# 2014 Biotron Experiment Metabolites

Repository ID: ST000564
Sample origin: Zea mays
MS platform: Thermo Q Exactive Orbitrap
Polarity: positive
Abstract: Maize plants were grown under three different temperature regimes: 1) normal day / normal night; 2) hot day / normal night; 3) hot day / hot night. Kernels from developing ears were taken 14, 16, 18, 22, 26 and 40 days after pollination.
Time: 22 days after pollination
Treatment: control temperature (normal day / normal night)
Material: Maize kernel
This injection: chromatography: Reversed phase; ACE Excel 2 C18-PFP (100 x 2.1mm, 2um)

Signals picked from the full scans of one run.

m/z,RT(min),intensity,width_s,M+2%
275.0070,2.41,1.4e6,6,-
101.0239,2.42,7.4e6,6,-
117.5183,2.42,2.0e6,9,-
102.9708,2.55,3.6e6,3,-
102.9708,2.58,3.7e6,2,-
142.1649,2.58,1.5e6,8,-
102.9708,2.61,3.8e6,4,-
132.1022,2.63,1.7e7,8,-
102.9708,2.77,3.8e6,7,-
102.9708,2.84,4.0e6,5,-
102.9708,2.90,4.0e6,3,-
102.9708,2.98,4.0e6,5,-
102.9708,3.01,4.0e6,2,-
79.0187,3.02,3.1e6,28,-
102.9708,3.12,4.1e6,6,-
102.9708,3.23,4.1e6,1,-
102.9708,3.30,4.0e6,2,-
159.9695,3.31,3.1e6,205,-
102.9708,3.41,4.1e6,5,-
102.9708,3.55,4.4e6,8,-
183.0849,3.55,1.6e6,9,-
182.0816,3.57,1.6e7,9,-
165.0548,3.57,1.6e6,10,-
102.9708,3.64,4.3e6,6,-
102.9708,3.77,4.3e6,8,-
102.9708,3.88,4.3e6,4,-
102.9708,3.91,4.4e6,2,-
102.9708,3.99,4.4e6,5,-
102.9708,4.03,4.3e6,2,-
102.9708,4.07,4.5e6,2,-
102.9708,4.26,4.6e6,10,-
102.9708,4.29,4.5e6,1,-
102.9708,4.37,4.6e6,3,-
102.9709,4.41,4.6e6,3,-
102.9708,4.44,4.6e6,2,-
102.9708,4.48,4.6e6,2,-
102.9708,4.51,4.7e6,4,-
102.9708,4.56,4.6e6,1,-
102.9708,4.63,4.7e6,3,-
102.9708,4.78,4.7e6,2,-
102.9708,4.80,4.6e6,3,-
102.9708,4.91,4.9e6,6,-
102.9708,4.94,4.7e6,3,-
102.9708,5.00,4.8e6,3,-
116.9667,5.02,3.1e6,268,-
136.9534,5.02,2.6e6,275,-
102.9708,5.08,4.8e6,4,-
84.9604,5.11,1.7e6,265,-
118.9432,5.21,1.7e6,276,-
102.9708,5.26,5.0e6,5,-
120.9813,5.26,3.9e6,197,-
102.9708,5.31,4.8e6,4,-
102.9708,5.38,4.9e6,3,-
148.9762,5.39,2.9e6,198,-
102.9708,5.41,4.8e6,3,-
102.9708,5.51,4.6e6,2,-
140.0685,5.54,2.6e6,602,-
143.9971,5.62,3.3e6,314,-
88.0239,5.66,2.7e6,148,-
125.9867,5.67,3.5e6,385,-
90.5266,5.67,4.5e6,15,-
90.5266,5.73,5.6e6,3,-
90.5265,5.75,7.0e6,1,-
79.0187,5.75,4.0e6,42,-
88.0239,5.75,3.2e6,21,-
99.5319,5.80,3.7e6,11,-
141.9589,5.80,3.0e6,304,-
90.5266,5.80,7.8e6,3,-
90.5264,5.83,8.7e6,1,-
99.5318,5.83,3.9e6,2,-
99.5318,5.85,4.3e6,1,-
90.5265,5.87,9.8e6,4,-
99.5318,5.88,5.2e6,3,-
99.5318,5.92,5.0e6,3,-
268.1040,5.93,1.6e6,6,-
90.5265,5.98,1.1e7,5,-
99.5317,6.02,5.0e6,2,-
81.5212,6.02,1.5e6,8,-
150.0143,6.05,1.5e6,75,-
139.9824,6.06,3.4e6,259,-
81.5212,6.06,1.5e6,2,-
99.5318,6.07,4.9e6,5,-
90.5266,6.09,1.3e7,7,-
158.9615,6.12,2.8e6,126,-
81.5212,6.14,1.7e6,5,-
102.0345,6.15,1.0e7,12,-
99.5318,6.16,7.1e6,4,-
90.5266,6.18,1.3e7,8,-
99.5318,6.18,5.0e6,1,-
182.9854,6.18,3.2e6,100,-
81.5212,6.18,2.0e6,3,-
99.5318,6.20,5.2e6,6,-
81.5212,6.24,2.2e6,4,-
90.5266,6.25,1.3e7,2,-
102.0345,6.26,1.4e7,6,-
90.5265,6.31,1.4e7,6,-
81.5212,6.31,2.4e6,2,-
102.0345,6.33,1.5e7,4,-
81.5212,6.34,2.5e6,2,-
102.0344,6.36,1.5e7,2,-
166.0864,6.36,1.1e7,5,-
120.0811,6.36,1.7e6,5,-
284.0986,6.37,1.8e6,3,-
90.5265,6.38,1.3e7,2,-
102.0345,6.39,1.6e7,2,-
99.5318,6.40,4.9e6,14,-
81.5212,6.41,2.8e6,4,-
81.5212,6.47,3.0e6,3,-
110.0206,6.48,5.2e6,16,-
81.5212,6.49,3.3e6,2,-
98.5127,6.52,3.8e6,29,-
81.5213,6.52,3.5e6,2,-
110.0206,6.55,6.4e6,8,-
90.5265,6.56,1.4e7,6,-
99.5319,6.56,4.3e6,92,-
98.5127,6.56,4.0e6,70,-
102.0345,6.62,2.4e7,14,-
81.5212,6.62,3.5e6,1,-
90.5265,6.64,1.3e7,3,-
102.0345,6.65,2.4e7,2,-
90.5265,6.69,1.3e7,5,-
81.5213,6.70,3.7e6,5,-
102.0345,6.76,2.8e7,7,-
162.9985,6.76,1.6e6,130,-
81.5212,6.76,4.1e6,3,-
158.0813,6.76,1.9e6,10,-
90.5266,6.77,1.3e7,4,-
81.5212,6.82,4.4e6,4,-
102.0345,6.86,3.1e7,6,-
90.5265,6.87,1.3e7,4,-
81.5212,6.88,4.6e6,4,-
90.5265,6.92,1.3e7,2,-
90.5266,6.93,1.3e7,2,-
102.0345,6.97,3.4e7,7,-
110.0206,6.98,9.1e6,3,-
90.5266,6.99,1.3e7,4,-
81.5212,6.99,4.8e6,5,-
81.5212,7.01,4.9e6,2,-
90.5265,7.03,1.3e7,3,-
102.0345,7.06,3.6e7,6,-
81.5212,7.07,5.2e6,4,-
90.5265,7.08,1.3e7,2,-
102.0345,7.09,3.8e7,5,-
90.5265,7.13,1.3e7,3,-
157.0839,7.15,5.4e6,25,-
135.1019,7.17,3.1e6,23,-
90.5265,7.19,1.2e7,3,-
102.0345,7.21,3.9e7,4,-
90.5265,7.23,1.2e7,2,-
110.0206,7.25,1.0e7,17,-
81.5212,7.26,5.7e6,4,-
102.0345,7.27,4.1e7,4,-
90.5265,7.27,1.2e7,1,-
81.5212,7.29,5.8e6,5,-
199.9879,7.32,1.6e6,233,-
102.0345,7.37,4.4e7,2,-
90.5265,7.39,1.2e7,4,-
81.5212,7.39,5.9e6,3,-
81.5212,7.44,6.0e6,4,-
298.0967,7.45,1.8e6,4,5
90.5265,7.46,1.2e7,5,-
81.5212,7.51,6.1e6,2,-
102.0345,7.52,4.7e7,9,-
90.5265,7.53,1.2e7,4,-
83.0612,7.57,4.9e6,7,-
370.1134,7.60,3.8e6,4,3
225.0468,7.60,2.2e6,4,-
102.0345,7.63,4.7e7,3,-
110.0206,7.66,1.2e7,24,-
81.5212,7.66,6.4e6,9,-
90.5265,7.69,1.1e7,7,-
81.5212,7.69,6.5e6,2,-
145.0354,7.69,2.8e6,224,-
83.0612,7.70,5.7e6,8,-
98.5127,7.71,3.4e6,135,-
171.0992,7.71,2.1e6,14,-
208.1160,7.73,1.4e7,4,-
205.0972,7.73,7.8e6,4,-
191.0894,7.73,3.2e6,4,-
188.0707,7.73,1.9e6,4,-
83.0612,7.74,6.6e6,5,-
81.5212,7.75,6.4e6,2,-
81.5212,7.77,6.6e6,2,-
110.0206,7.80,1.2e7,13,-
102.0345,7.82,5.1e7,15,-
90.5265,7.82,1.0e7,3,-
83.0612,7.84,5.6e6,4,-
338.1238,7.86,4.6e6,4,2
290.0785,7.86,2.6e6,4,-
522.1584,7.86,1.7e6,4,6
90.5265,7.93,1.0e7,5,-
81.5212,7.96,6.9e6,7,-
83.0612,7.98,5.2e6,3,-
102.0345,8.00,5.3e7,7,-
90.5266,8.00,9.9e6,3,-
81.5212,8.00,7.0e6,4,-
83.0613,8.00,5.7e6,1,-
83.0612,8.02,6.0e6,2,-
208.0605,8.02,3.5e6,4,-
164.5341,8.02,1.6e6,4,-
